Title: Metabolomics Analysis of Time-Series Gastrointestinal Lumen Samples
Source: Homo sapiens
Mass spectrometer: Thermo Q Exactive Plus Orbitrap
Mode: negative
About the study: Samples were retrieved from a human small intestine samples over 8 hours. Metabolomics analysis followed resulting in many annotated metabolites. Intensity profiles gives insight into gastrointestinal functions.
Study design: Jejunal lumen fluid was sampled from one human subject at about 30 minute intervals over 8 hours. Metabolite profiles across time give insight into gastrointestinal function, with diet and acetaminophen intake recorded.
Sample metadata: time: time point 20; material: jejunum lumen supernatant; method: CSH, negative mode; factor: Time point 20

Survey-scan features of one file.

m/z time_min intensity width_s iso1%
749.1518 5.09 2.1e5 4 -
118.0282 5.09 2.0e5 3 -
230.0479 5.09 1.8e5 6 -
269.0875 5.09 9.2e4 5 -
286.1104 5.09 7.3e4 5 -
172.9604 5.09 7.1e4 2 -
433.3337 5.09 4.9e5 6 18
166.0314 5.09 2.7e5 9 -
135.0343 5.09 2.6e5 16 -
187.6388 5.09 1.9e5 4 -
577.4130 5.09 1.4e5 6 -
419.3184 5.10 4.2e5 5 20
187.3882 5.10 4.0e5 4 -
378.2747 5.10 3.7e5 7 -
1500.0669 5.10 3.6e5 2 79
187.6337 5.10 3.3e5 3 -
304.2111 5.10 3.0e5 3 -
749.9238 5.10 2.5e5 2 -
594.5087 5.10 2.2e5 3 -
294.1783 5.10 2.1e5 4 -
359.1515 5.10 1.8e5 4 -
186.1124 5.10 9.6e4 8 -
818.5222 5.10 7.8e4 3 -
212.0925 5.11 3.8e5 42 -
210.0583 5.11 2.8e5 3 -
1466.1117 5.11 2.3e5 2 85
197.0473 5.11 2.1e5 5 -
282.2507 5.11 1.7e5 6 -
171.0651 5.11 7.3e4 4 -
449.3107 5.11 5.4e5 6 39
316.1029 5.11 2.7e5 5 -
939.6007 5.11 1.5e5 4 -
159.1011 5.11 8.3e4 8 -
701.5583 5.12 2.6e5 5 -
256.0818 5.12 1.6e5 7 -
173.1168 5.12 1.5e5 2 -
126.0908 5.12 8.4e4 11 -
116.0238 5.12 8.1e4 4 -
242.9843 5.12 7.1e4 7 -
298.1288 5.13 3.8e5 6 -
423.4194 5.13 3.3e5 4 38
383.1731 5.13 1.4e5 6 -
843.5823 5.13 2.2e5 6 -
137.0259 5.13 2.2e5 5 -
287.9932 5.13 1.8e5 4 -
214.0648 5.13 1.7e5 4 -
393.3726 5.13 1.4e5 2 -
570.4636 5.13 9.0e4 5 -
776.5572 5.13 8.2e4 2 -
446.3550 5.13 6.7e4 6 -
331.2661 5.14 5.7e5 6 28
857.5978 5.14 4.7e5 5 52
762.5828 5.14 4.3e5 5 16
469.2642 5.14 2.6e5 6 25
463.3444 5.14 2.3e5 3 -
262.0200 5.14 2.2e5 9 -
212.9262 5.15 3.6e5 4 -
211.2258 5.15 3.1e5 2 -
157.0855 5.15 1.8e5 2 -
439.2818 5.15 1.6e5 5 -
226.0896 5.15 1.5e5 8 -
173.9560 5.16 2.9e5 24 -
508.3475 5.16 2.8e5 5 -
409.2431 5.16 1.7e5 4 -
172.9521 5.16 6.8e4 7 -
264.0157 5.16 6.5e4 9 -
483.3259 5.16 3.6e5 6 -
176.9479 5.16 2.8e5 24 -
393.2829 5.16 2.0e5 10 -
370.2426 5.16 1.6e5 5 -
148.1116 5.16 1.4e5 8 -
297.1519 5.16 1.3e5 3 -
334.1054 5.16 1.1e5 5 -
215.0810 5.16 1.1e5 4 -
269.2477 5.16 1.1e5 11 -
155.9453 5.17 2.3e5 4 -
212.0997 5.17 2.2e5 11 -
297.9965 5.17 1.7e5 3 -
445.2198 5.18 3.5e5 8 36
175.9517 5.18 1.0e5 5 -
210.9303 5.18 3.7e5 23 -
482.3315 5.18 3.2e5 7 -
156.9419 5.18 2.3e5 20 -
304.2086 5.18 1.7e5 3 -
196.0237 5.18 1.3e5 4 -
286.9108 5.19 4.9e5 20 -
368.2456 5.19 3.4e5 8 -
213.0196 5.19 1.4e5 2 -
500.9146 5.19 9.6e4 2 -
447.2167 5.21 1.9e5 4 -
374.8933 5.21 1.3e5 4 -
114.9347 5.21 1.1e5 2 -
218.9624 5.21 1.1e5 4 -
240.9445 5.21 7.1e4 4 -
284.9893 5.22 1.2e5 3 -
138.0180 5.22 1.1e5 4 -
212.1056 5.22 9.2e4 4 -
215.0808 5.22 6.8e4 3 -
212.0550 5.22 3.3e5 12 -
358.9449 5.22 1.5e5 4 -
404.8957 5.23 1.3e5 3 -
137.0256 5.23 1.4e5 1 -
486.8981 5.23 1.0e5 4 -
201.0241 5.23 1.0e5 9 -
121.0279 5.24 8.3e4 14 -
212.0516 5.25 2.3e5 4 -
268.9003 5.26 1.0e5 6 -
214.0646 5.26 1.4e5 3 -
135.0343 5.27 2.4e5 6 -
299.0051 5.27 1.7e5 14 -
358.9937 5.27 1.6e5 3 -
496.8886 5.27 1.3e5 5 -
146.9644 5.27 1.1e5 7 -
336.9630 5.27 1.0e5 11 -
116.9708 5.28 1.8e5 9 -
115.9191 5.28 1.0e5 12 -
213.0174 5.29 1.2e5 4 -
156.9795 5.29 1.1e5 1 -
904.6157 5.30 2.2e5 3 54
878.6013 5.30 6.3e5 3 63
234.9196 5.31 3.0e5 22 -
279.2319 5.31 1.3e5 5 -
304.2078 5.32 1.1e5 3 -
215.0811 5.32 1.1e5 3 -
288.9076 5.32 2.7e5 22 -
489.3936 5.33 1.0e5 3 -
292.8904 5.33 2.4e5 51 -
558.4641 5.34 1.8e5 3 59
404.8957 5.35 1.5e5 3 -
211.0660 5.35 1.0e5 6 -
589.4786 5.36 1.5e5 2 -
118.9679 5.36 9.4e4 3 -
588.4748 5.37 2.2e5 4 -
211.2230 5.37 9.6e4 3 -
590.4721 5.38 1.1e5 3 -
284.9895 5.39 1.1e5 2 -
484.3284 5.39 1.1e5 3 -
486.8988 5.39 6.3e4 8 -
381.3725 5.39 3.9e5 4 -
418.9116 5.39 1.3e5 6 -
116.9709 5.40 1.8e5 12 -
862.6067 5.41 1.1e5 3 -
904.6165 5.41 1.1e5 4 -
382.3758 5.41 1.0e5 3 -
220.0190 5.42 1.7e5 2 -
212.0960 5.43 2.2e5 5 -
135.0342 5.43 2.1e5 7 -
445.3525 5.43 1.9e5 5 -
156.9959 5.43 1.0e5 3 -
197.0472 5.43 3.6e5 2 -
358.9450 5.44 1.4e5 5 -
310.9010 5.45 2.1e5 21 -
213.1325 5.45 1.4e5 3 -
135.0343 5.45 2.3e5 15 -
500.9149 5.45 1.1e5 7 -
240.9446 5.45 6.5e4 7 -
119.9454 5.45 6.3e4 19 -
212.9265 5.46 2.7e5 4 -
211.2261 5.46 2.2e5 2 -
381.0081 5.46 1.1e5 3 -
212.0549 5.46 4.0e5 11 -
316.1030 5.46 1.3e5 4 -
382.9141 5.46 1.0e5 3 -
215.0813 5.46 8.4e4 5 -
213.0225 5.47 1.3e5 3 -
370.8673 5.47 1.1e5 7 -
269.0875 5.47 1.1e5 2 -
118.9679 5.47 6.4e4 6 -
242.9843 5.47 6.2e4 5 -
358.9939 5.48 1.4e5 8 -
212.0517 5.49 2.8e5 5 -
1173.7575 5.50 1.8e5 4 81
419.3182 5.51 1.6e5 7 -
381.3723 5.52 5.7e5 3 -
516.4040 5.52 3.3e5 4 38
118.6029 5.52 1.7e5 3 -
127.3437 5.52 1.6e5 3 -
414.8860 5.52 1.5e5 12 -
792.5742 5.52 7.8e4 4 -
297.1518 5.52 7.2e4 3 -
391.3023 5.52 6.8e4 11 -
577.4126 5.52 6.6e4 6 -
536.3940 5.53 6.4e5 4 34
118.3521 5.53 4.4e5 3 -
118.6002 5.53 2.9e5 3 -
507.3737 5.53 1.8e5 4 -
213.1326 5.53 1.6e5 2 -
127.3463 5.53 8.3e4 3 -
137.0259 5.54 1.9e5 2 -
1211.7491 5.54 1.6e5 2 95
400.8697 5.54 6.4e4 5 -
304.2083 5.55 2.0e5 3 -
116.0238 5.55 6.4e4 6 -
439.2818 5.56 1.7e5 4 -
142.0395 5.58 6.5e4 21 -
233.9231 5.58 1.7e5 17 -
818.5895 5.58 1.1e5 2 -
508.3473 5.58 1.1e5 1 -
892.6168 5.59 4.4e5 4 62
213.1321 5.60 1.3e5 5 -
240.9445 5.61 9.6e4 5 -
218.9625 5.61 8.0e4 5 -
394.2615 5.62 1.5e5 4 -
213.0190 5.62 1.4e5 3 -
300.9111 5.62 1.1e5 4 -
215.0810 5.62 8.4e4 2 -
393.2834 5.63 2.0e5 8 -
141.0517 5.63 1.1e5 1 -
325.1832 5.64 1.5e5 11 -
316.1030 5.64 1.1e5 6 -
268.9004 5.64 1.1e5 11 -
478.9323 5.64 9.2e4 5 -
212.0483 5.65 1.7e5 7 -
777.5632 5.65 1.5e5 3 -
135.0343 5.66 2.3e5 6 -
596.5244 5.68 5.7e5 4 39
599.4989 5.68 2.5e5 4 43
924.6446 5.68 1.5e5 4 -
199.1693 5.68 1.6e5 6 -
297.9965 5.68 1.3e5 11 -
536.5036 5.68 1.0e5 2 -
215.0809 5.69 6.6e4 7 -
582.5084 5.70 1.5e5 3 -
483.3263 5.70 1.4e5 3 -
445.3525 5.70 1.0e5 5 -
212.0548 5.71 3.9e5 11 -
143.1062 5.71 3.0e5 118 -
358.9451 5.71 1.5e5 6 -
115.9191 5.72 1.1e5 2 -
440.9962 5.72 6.3e4 6 -
212.0134 5.73 6.7e5 4 -
212.0992 5.73 1.7e5 6 -
146.9644 5.73 1.2e5 2 -
242.9845 5.73 9.6e4 4 -
213.0178 5.74 1.3e5 5 -
393.2939 5.75 1.4e5 3 -
209.9333 5.77 1.0e5 8 -
598.4958 5.78 2.6e5 4 -
215.0813 5.78 9.8e4 7 -
171.1376 5.79 1.6e5 10 -
404.8955 5.79 1.2e5 2 -
622.5398 5.79 1.0e5 3 -
445.2200 5.80 2.8e5 26 -
175.9517 5.80 1.2e5 3 -
449.3112 5.80 1.5e5 6 -
483.3266 5.80 1.5e5 2 -
601.3136 5.81 4.1e5 4 45
212.0483 5.81 2.1e5 5 -
137.0260 5.81 1.5e5 2 -
135.0344 5.82 2.6e5 7 -
370.8675 5.83 1.4e5 5 -
214.0649 5.83 1.4e5 4 -
626.3362 5.83 1.1e5 4 -
292.9450 5.84 1.0e5 4 -
907.6364 5.85 4.2e5 4 -
279.2317 5.85 1.0e5 5 -
288.9077 5.86 2.3e5 27 -
116.0238 5.86 9.4e4 14 -
215.0806 5.86 8.0e4 3 -
213.0207 5.87 1.4e5 24 -
908.6373 5.88 1.5e5 5 -
213.0227 5.88 1.2e5 4 -
135.0343 5.88 2.0e5 2 -
370.2430 5.89 1.3e5 2 -
447.2167 5.89 1.1e5 7 -
215.0811 5.90 9.7e4 3 -
395.3879 5.91 5.4e5 4 27
574.4958 5.91 2.7e5 4 49
595.5407 5.91 1.3e5 2 -
571.4958 5.92 2.1e5 4 -
757.5838 5.93 1.2e5 2 -
135.0342 5.94 2.1e5 3 -
733.5395 5.94 1.6e5 3 -
358.9450 5.95 1.6e5 5 -
382.9142 5.95 1.2e5 5 -
496.8885 5.95 1.1e5 1 -
235.9722 5.95 7.4e4 7 -
213.1357 5.95 1.5e5 11 -
214.0644 5.95 1.2e5 2 -
212.0482 5.95 1.1e5 3 -
215.0808 5.95 1.0e5 3 -
212.0451 5.97 1.3e5 4 -
890.6384 5.97 9.7e4 3 -
440.9478 5.98 1.7e5 3 -
212.1219 5.98 1.3e5 3 -
236.9703 5.98 1.3e5 5 -
486.8985 5.98 1.3e5 7 -
138.0181 5.99 1.3e5 5 -
500.9150 5.99 1.0e5 3 -
314.9267 6.00 2.6e5 51 -
215.0812 6.00 1.1e5 2 -
156.9958 6.00 6.6e4 15 -
418.9656 6.00 6.5e4 3 -
135.0343 6.00 2.4e5 4 -
393.2941 6.00 1.8e5 3 -
197.0473 6.00 1.7e5 8 -
316.1031 6.00 1.6e5 6 -
284.2667 6.00 1.5e5 7 -
276.9418 6.00 1.5e5 2 -
449.3109 6.01 3.9e5 5 18
605.4771 6.01 2.1e5 3 21
465.4660 6.01 1.6e5 7 -
287.9933 6.01 1.4e5 5 -
146.6271 6.01 7.8e4 5 -
403.3053 6.01 7.2e4 3 -
710.5016 6.02 3.5e5 4 69
593.5248 6.02 3.2e5 3 39
393.2832 6.02 3.1e5 5 -
298.1289 6.02 2.5e5 4 -
152.6349 6.02 2.5e5 4 -
146.6238 6.02 1.7e5 4 -
218.0053 6.02 1.6e5 8 -
152.6385 6.02 1.1e5 4 -
379.2671 6.02 8.2e4 3 -
391.3023 6.02 7.9e4 21 -
396.9292 6.03 2.0e5 5 -
344.9291 6.03 1.6e5 4 -
359.1520 6.03 1.5e5 3 -
126.0908 6.03 7.2e4 13 -
434.3372 6.03 7.2e4 13 -
505.3942 6.03 6.6e4 5 -
172.9526 6.03 6.6e4 10 -
610.2645 6.03 6.6e4 2 -
378.2747 6.03 3.8e5 6 -
507.3728 6.03 2.4e5 5 -
286.1105 6.03 7.2e4 6 -
419.3183 6.04 3.9e5 6 -
492.3605 6.04 3.4e5 6 -
135.0343 6.04 2.4e5 2 -
577.4129 6.04 1.9e5 5 -
634.5508 6.04 1.8e5 4 -
624.5190 6.04 1.7e5 3 -
196.0237 6.04 1.3e5 6 -
152.8860 6.04 8.0e4 3 -
533.4048 6.04 6.3e4 5 -
433.3337 6.05 4.1e5 7 -
230.0478 6.05 1.7e5 7 -
344.1343 6.05 1.7e5 7 -
445.3527 6.05 1.6e5 5 -
256.0818 6.05 1.3e5 4 -
157.0854 6.05 1.4e5 4 -
211.2262 6.06 2.1e5 6 -
212.0959 6.06 2.1e5 3 -
137.0259 6.06 1.4e5 5 -
556.8552 6.06 7.0e4 3 -
508.3479 6.07 1.4e5 3 -
139.0054 6.08 3.8e5 10 -
358.9939 6.08 1.9e5 3 -
330.9989 6.08 1.5e5 3 -
304.2141 6.08 1.1e5 3 -
212.0516 6.08 2.8e5 6 -
212.1343 6.09 5.8e5 3 -
279.2319 6.09 1.0e5 3 -
334.1055 6.09 9.7e4 4 -
146.0232 6.10 1.0e5 11 -
135.0343 6.11 2.5e5 10 -
501.4300 6.11 1.9e5 5 -
141.0459 6.11 9.1e4 17 -
409.2433 6.13 1.1e5 4 -
234.9197 6.15 2.5e5 45 -
292.9451 6.15 9.9e4 7 -
156.9795 6.16 1.1e5 5 -
116.9709 6.18 1.9e5 6 -
232.9781 6.18 1.5e5 2 -
292.8905 6.19 2.2e5 28 -
418.9118 6.19 1.4e5 2 -
214.0645 6.19 1.4e5 2 -
118.0282 6.19 1.9e5 15 -
146.9644 6.19 1.4e5 4 -
286.9109 6.21 3.6e5 46 -
213.1343 6.22 1.6e5 16 -
366.9924 6.22 1.3e5 2 -
599.4879 6.22 1.0e5 4 -
212.0993 6.23 1.7e5 6 -
135.0343 6.23 2.2e5 3 -
501.4299 6.23 1.2e5 4 -
148.1117 6.24 1.9e5 2 -
211.0660 6.25 9.1e4 6 -
156.9957 6.27 1.0e5 9 -
213.0151 6.27 9.3e4 6 -
619.4597 6.27 9.0e4 8 -
332.2696 6.27 6.3e4 6 -
155.9454 6.28 1.8e5 14 -
393.2944 6.28 1.7e5 3 -
298.1290 6.28 1.6e5 5 -
208.9335 6.29 6.2e5 46 -
288.9077 6.29 2.4e5 17 -
492.3604 6.29 1.9e5 4 -
232.9781 6.29 1.9e5 11 -
786.5252 6.29 1.6e5 3 -
297.9965 6.29 1.6e5 8 -
121.0278 6.29 1.3e5 5 -
625.5030 6.29 1.3e5 3 -
146.0232 6.29 1.0e5 5 -
776.4959 6.29 6.8e4 3 -
119.0234 6.29 6.2e4 6 -
210.9304 6.30 3.3e5 45 -
212.0959 6.30 2.4e5 20 -
482.3320 6.30 1.9e5 5 -
370.2426 6.30 1.9e5 5 -
